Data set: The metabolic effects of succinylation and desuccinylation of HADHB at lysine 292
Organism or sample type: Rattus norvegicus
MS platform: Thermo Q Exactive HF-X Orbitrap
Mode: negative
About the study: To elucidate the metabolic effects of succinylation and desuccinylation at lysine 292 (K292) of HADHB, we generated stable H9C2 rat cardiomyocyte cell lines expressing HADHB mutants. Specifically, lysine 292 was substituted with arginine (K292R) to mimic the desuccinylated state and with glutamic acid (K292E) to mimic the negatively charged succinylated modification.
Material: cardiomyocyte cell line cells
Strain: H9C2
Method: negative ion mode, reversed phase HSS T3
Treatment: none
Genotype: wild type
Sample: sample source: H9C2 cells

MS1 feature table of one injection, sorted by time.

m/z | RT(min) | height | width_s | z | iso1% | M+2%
76.257 | 0.65 | 1.5e6 | 3 | - | - | -
158.938 | 0.65 | 1.4e6 | 4 | - | - | -
117.256 | 0.65 | 1.3e6 | 3 | - | - | -
88.560 | 0.65 | 1.3e6 | 3 | - | - | -
137.757 | 0.65 | 1.2e6 | 3 | - | - | -
473.109 | 0.66 | 4.8e6 | 4 | - | - | -
213.085 | 0.66 | 4.6e6 | 4 | - | - | -
131.082 | 0.66 | 4.3e6 | 7 | - | - | -
127.995 | 0.66 | 2.9e6 | 4 | - | - | -
295.089 | 0.66 | 1.4e6 | 4 | - | - | -
82.002 | 0.66 | 8.4e5 | 3 | - | - | -
142.013 | 0.66 | 7.6e5 | 4 | - | - | -
154.061 | 0.69 | 6.8e6 | 10 | - | - | -
114.932 | 0.69 | 2.6e6 | 2 | - | - | -
198.975 | 0.70 | 6.5e6 | 4 | - | - | -
392.801 | 0.71 | 7.1e6 | 3 | - | - | -
296.822 | 0.71 | 5.1e6 | 13 | - | - | -
294.889 | 0.71 | 4.8e6 | 2 | - | - | -
195.051 | 0.71 | 3.7e6 | 4 | - | - | -
189.988 | 0.71 | 3.4e6 | 6 | - | - | -
131.982 | 0.71 | 1.8e6 | 4 | - | - | -
485.664 | 0.72 | 5.8e6 | 3 | - | - | -
504.677 | 0.72 | 5.5e6 | 3 | - | - | -
544.626 | 0.72 | 5.3e6 | 4 | - | - | -
427.706 | 0.72 | 4.9e6 | 3 | - | - | -
446.716 | 0.72 | 4.2e6 | 5 | - | - | -
398.726 | 0.72 | 4.2e6 | 4 | - | - | -
428.704 | 0.72 | 3.9e6 | 4 | - | - | -
397.731 | 0.72 | 3.6e6 | 4 | - | - | -
448.714 | 0.72 | 3.4e6 | 13 | - | - | -
369.748 | 0.72 | 2.6e6 | 4 | - | - | -
414.734 | 0.72 | 2.2e6 | 13 | - | - | -
366.756 | 0.72 | 2.0e6 | 11 | - | - | -
228.899 | 0.72 | 1.7e6 | 4 | - | - | -
440.680 | 0.74 | 6.0e6 | 4 | - | - | -
346.728 | 0.74 | 5.8e6 | 3 | - | - | -
792.424 | 0.74 | 5.0e6 | 3 | - | - | -
506.623 | 0.74 | 5.0e6 | 4 | - | - | -
274.792 | 0.74 | 4.7e6 | 4 | - | - | -
426.711 | 0.74 | 3.8e6 | 3 | - | - | -
582.639 | 0.74 | 3.7e6 | 5 | - | - | -
404.732 | 0.74 | 3.6e6 | 4 | - | - | -
464.723 | 0.74 | 2.8e6 | 13 | - | - | -
286.858 | 0.74 | 2.6e6 | 3 | - | - | -
344.778 | 0.74 | 2.1e6 | 9 | - | - | -
170.854 | 0.74 | 1.8e6 | 4 | - | - | -
288.769 | 0.75 | 7.2e6 | 4 | - | - | -
400.690 | 0.75 | 6.9e6 | 4 | - | - | -
460.646 | 0.75 | 6.7e6 | 4 | - | - | -
458.652 | 0.75 | 6.7e6 | 3 | - | - | -
402.688 | 0.75 | 6.7e6 | 5 | - | - | -
574.566 | 0.75 | 6.4e6 | 5 | - | - | -
518.602 | 0.75 | 6.4e6 | 4 | - | - | -
486.665 | 0.75 | 6.0e6 | 4 | - | - | -
340.735 | 0.75 | 5.7e6 | 4 | - | - | -
166.860 | 0.75 | 5.5e6 | 4 | - | - | -
794.419 | 0.75 | 5.3e6 | 3 | - | - | -
168.857 | 0.75 | 5.2e6 | 6 | - | - | -
462.643 | 0.75 | 5.0e6 | 3 | - | - | -
228.812 | 0.75 | 5.0e6 | 4 | - | - | -
156.877 | 0.75 | 4.9e6 | 4 | - | - | -
498.639 | 0.75 | 4.6e6 | 3 | - | - | -
618.549 | 0.75 | 4.5e6 | 3 | - | - | -
528.879 | 0.75 | 4.4e6 | 4 | - | - | -
404.685 | 0.75 | 4.3e6 | 3 | - | - | -
448.667 | 0.75 | 4.3e6 | 5 | - | - | -
810.399 | 0.75 | 4.2e6 | 3 | - | - | -
368.754 | 0.75 | 4.1e6 | 7 | - | - | -
332.749 | 0.75 | 4.0e6 | 5 | - | - | -
796.415 | 0.75 | 3.5e6 | 4 | - | - | -
566.582 | 0.75 | 3.2e6 | 4 | - | - | -
602.590 | 0.75 | 2.9e6 | 3 | - | - | -
402.737 | 0.75 | 2.4e6 | 4 | - | - | -
398.696 | 0.75 | 2.3e6 | 4 | - | - | -
344.816 | 0.75 | 2.2e6 | 4 | - | - | -
346.774 | 0.75 | 2.2e6 | 13 | - | - | -
206.001 | 0.76 | 5.5e6 | 7 | - | - | -
472.919 | 0.76 | 4.3e6 | 4 | - | - | -
112.895 | 0.76 | 4.1e6 | 6 | - | - | -
586.836 | 0.76 | 3.6e6 | 4 | - | - | -
530.880 | 0.76 | 3.6e6 | 4 | - | - | -
297.881 | 0.76 | 3.0e6 | 3 | - | - | -
227.982 | 0.76 | 2.8e6 | 9 | - | - | -
168.027 | 0.76 | 2.7e6 | 7 | - | - | -
174.087 | 0.76 | 2.6e6 | 3 | - | - | -
348.772 | 0.76 | 2.3e6 | 4 | - | - | -
225.985 | 0.77 | 6.6e6 | 13 | - | - | -
468.924 | 0.77 | 5.1e6 | 7 | - | - | -
217.049 | 0.77 | 3.9e6 | 4 | - | - | -
283.944 | 0.77 | 3.8e6 | 10 | - | - | -
414.961 | 0.77 | 3.3e6 | 9 | - | - | -
130.061 | 0.77 | 3.0e6 | 4 | - | - | -
354.799 | 0.77 | 2.3e6 | 11 | - | - | -
145.998 | 0.77 | 2.3e6 | 8 | - | - | -
219.034 | 0.77 | 2.2e6 | 4 | - | - | -
285.942 | 0.77 | 2.2e6 | 6 | - | - | -
368.776 | 0.77 | 2.1e6 | 7 | - | - | -
256.059 | 0.79 | 7.1e6 | 3 | - | - | -
144.966 | 0.79 | 6.7e6 | 3 | - | - | -
185.022 | 0.79 | 4.5e6 | 3 | - | - | -
105.018 | 0.79 | 3.4e6 | 3 | - | - | -
310.816 | 0.79 | 2.5e6 | 14 | - | - | -
343.900 | 0.79 | 2.4e6 | 13 | - | - | -
401.859 | 0.79 | 2.0e6 | 3 | - | - | -
199.037 | 0.80 | 7.0e6 | 3 | - | - | -
180.066 | 0.80 | 6.9e6 | 4 | - | - | -
191.018 | 0.80 | 6.0e6 | 3 | - | - | -
267.073 | 0.80 | 5.5e6 | 3 | - | - | -
308.099 | 0.80 | 5.0e6 | 3 | - | - | -
111.019 | 0.80 | 4.5e6 | 4 | - | - | -
361.865 | 0.80 | 4.5e6 | 3 | - | - | -
386.016 | 0.80 | 4.2e6 | 3 | - | - | -
248.863 | 0.80 | 2.4e6 | 13 | - | - | -
504.671 | 0.80 | 1.9e6 | 5 | - | - | -
310.797 | 0.80 | 1.7e6 | 7 | - | - | -
364.780 | 0.80 | 1.7e6 | 13 | - | - | -
240.048 | 0.81 | 6.8e6 | 3 | - | - | -
210.038 | 0.81 | 6.2e6 | 3 | - | - | -
188.045 | 0.81 | 4.8e6 | 4 | - | - | -
326.110 | 0.81 | 4.2e6 | 3 | - | - | -
341.903 | 0.81 | 2.0e6 | 16 | - | - | -
372.851 | 0.82 | 6.1e6 | 11 | - | - | -
432.806 | 0.82 | 4.2e6 | 9 | - | - | -
318.886 | 0.82 | 4.2e6 | 7 | - | - | -
308.819 | 0.82 | 4.1e6 | 14 | - | - | -
316.872 | 0.82 | 3.4e6 | 8 | - | - | -
456.850 | 0.82 | 3.2e6 | 9 | - | - | -
378.818 | 0.82 | 3.0e6 | 4 | - | - | -
492.760 | 0.82 | 3.0e6 | 10 | - | - | -
368.948 | 0.82 | 2.9e6 | 3 | - | - | -
430.809 | 0.82 | 2.8e6 | 10 | - | - | -
402.861 | 0.82 | 2.6e6 | 3 | - | - | -
230.064 | 0.82 | 2.6e6 | 4 | - | - | -
332.863 | 0.82 | 2.3e6 | 9 | - | - | -
434.806 | 0.82 | 2.2e6 | 8 | - | - | -
318.867 | 0.82 | 2.2e6 | 10 | - | - | -
382.811 | 0.82 | 2.0e6 | 5 | - | - | -
514.807 | 0.82 | 1.9e6 | 4 | - | - | -
352.849 | 0.82 | 1.7e6 | 8 | - | - | -
308.800 | 0.82 | 1.7e6 | 13 | - | - | -
250.842 | 0.82 | 1.7e6 | 7 | - | - | -
141.022 | 0.82 | 1.7e6 | 7 | - | - | -
233.968 | 0.82 | 1.6e6 | 13 | - | - | -
162.956 | 0.82 | 1.6e6 | 4 | - | - | -
282.975 | 0.82 | 1.5e6 | 3 | - | - | -
286.944 | 0.84 | 7.0e6 | 4 | - | - | -
258.913 | 0.84 | 6.8e6 | 5 | - | - | -
338.937 | 0.84 | 6.8e6 | 4 | - | - | -
206.938 | 0.84 | 6.4e6 | 6 | - | - | -
264.896 | 0.84 | 6.4e6 | 6 | - | - | -
280.978 | 0.84 | 6.1e6 | 4 | - | - | -
344.903 | 0.84 | 5.9e6 | 4 | - | - | -
115.039 | 0.84 | 5.5e6 | 6 | - | - | -
208.982 | 0.84 | 4.9e6 | 5 | - | - | -
228.985 | 0.84 | 4.5e6 | 5 | - | - | -
324.852 | 0.84 | 4.2e6 | 5 | - | - | -
137.130 | 0.84 | 4.2e6 | 4 | - | - | -
346.901 | 0.84 | 4.1e6 | 4 | - | - | -
340.934 | 0.84 | 4.1e6 | 4 | - | - | -
288.941 | 0.84 | 3.9e6 | 3 | - | - | -
524.678 | 0.84 | 3.6e6 | 13 | - | - | -
404.859 | 0.84 | 3.4e6 | 5 | - | - | -
310.989 | 0.84 | 3.2e6 | 4 | - | - | -
260.976 | 0.84 | 3.1e6 | 4 | - | - | -
349.104 | 0.84 | 3.1e6 | 3 | - | - | -
608.678 | 0.84 | 2.9e6 | 9 | - | - | -
253.029 | 0.84 | 2.6e6 | 3 | - | - | -
253.092 | 0.84 | 2.3e6 | 6 | - | - | -
376.824 | 0.84 | 2.2e6 | 8 | - | - | -
260.911 | 0.84 | 2.1e6 | 4 | - | - | -
102.956 | 0.84 | 1.9e6 | 6 | - | - | -
324.900 | 0.84 | 1.6e6 | 6 | - | - | -
374.825 | 0.84 | 1.4e6 | 7 | - | - | -
320.858 | 0.85 | 4.9e6 | 6 | - | - | -
490.764 | 0.85 | 3.6e6 | 10 | - | - | -
376.846 | 0.85 | 3.6e6 | 10 | - | - | -
306.821 | 0.85 | 3.4e6 | 14 | - | - | -
380.813 | 0.85 | 3.2e6 | 4 | - | - | -
296.838 | 0.85 | 3.1e6 | 14 | - | - | -
548.723 | 0.85 | 2.9e6 | 7 | - | - | -
606.684 | 0.85 | 2.8e6 | 9 | - | - | -
488.766 | 0.85 | 2.5e6 | 10 | - | - | -
438.771 | 0.85 | 2.2e6 | 4 | - | - | -
600.602 | 0.85 | 1.9e6 | 10 | - | - | -
412.783 | 0.85 | 1.7e6 | 6 | - | - | -
318.934 | 0.85 | 1.5e6 | 8 | - | - | -
236.884 | 0.86 | 7.0e6 | 15 | - | - | -
126.997 | 0.86 | 5.5e6 | 6 | - | - | -
468.717 | 0.86 | 4.5e6 | 4 | - | - | -
96.987 | 0.86 | 4.3e6 | 11 | - | - | -
530.656 | 0.86 | 3.1e6 | 10 | - | - | -
187.000 | 0.86 | 2.5e6 | 4 | - | - | -
522.683 | 0.86 | 2.0e6 | 11 | - | - | -
485.666 | 0.86 | 1.9e6 | 4 | - | - | -
618.550 | 0.86 | 1.7e6 | 4 | - | - | -
334.795 | 0.86 | 1.3e6 | 5 | - | - | -
96.917 | 0.86 | 1.2e6 | 8 | - | - | -
184.985 | 0.86 | 1.2e6 | 3 | - | - | -
96.959 | 0.87 | 5.8e6 | 5 | - | - | -
526.662 | 0.87 | 4.7e6 | 8 | - | - | -
